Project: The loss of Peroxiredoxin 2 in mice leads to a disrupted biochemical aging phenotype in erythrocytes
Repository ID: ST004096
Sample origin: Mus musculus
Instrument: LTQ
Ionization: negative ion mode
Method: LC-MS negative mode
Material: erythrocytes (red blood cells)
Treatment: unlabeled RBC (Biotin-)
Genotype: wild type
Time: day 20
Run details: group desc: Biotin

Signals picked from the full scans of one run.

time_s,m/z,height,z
363,183.2,2.3e4,-
363,135.1,2.5e4,-
363,844.2,2.2e4,-
363,791.6,1.7e4,-
364,278.3,2.0e4,-
364,173.1,5.6e4,1
364,560.6,2.2e4,-
365,186.1,3.4e4,-
365,760.6,2.7e4,-
366,345.4,2.8e5,-
366,596.0,1.6e4,1
366,884.1,3.2e4,-
366,396.8,1.7e4,-
366,647.7,1.7e4,-
366,119.1,1.6e4,-
366,761.6,1.5e4,-
367,764.5,9.9e4,1
367,885.1,2.1e4,-
367,861.9,2.9e4,-
367,859.0,2.3e4,-
367,517.5,1.9e4,-
368,759.6,4.6e4,-
368,887.1,2.2e4,-
369,861.2,3.1e4,-
370,782.4,9.8e4,1
370,646.6,3.4e4,-
370,648.7,2.2e4,-
371,167.1,2.0e4,-
371,870.2,1.5e4,-
371,465.4,1.8e5,1
371,526.8,4.4e4,1
372,805.1,1.8e4,-
372,106.1,2.6e4,-
372,166.1,3.9e4,-
373,832.5,1.4e5,1
373,858.6,2.9e4,-
374,165.1,8.7e4,-
374,184.1,3.9e4,-
374,874.6,5.1e4,-
374,857.6,4.9e4,-
374,164.1,4.2e4,-
375,102.2,1.8e4,-
375,794.2,1.6e4,-
375,854.4,2.0e5,1
375,876.6,2.0e4,-
375,808.1,1.8e4,1
375,146.1,1.7e4,-
376,873.6,7.1e4,-
376,409.4,8.8e4,1
378,106.4,3.2e4,-
378,145.0,1.4e5,-
378,159.1,3.8e4,-
379,229.0,2.9e4,-
379,163.2,4.5e4,-
379,243.1,2.7e4,-
379,137.1,2.4e4,-
380,190.3,2.3e4,-
381,103.2,2.3e4,-
381,161.1,2.0e4,-
419,106.4,1.7e4,-
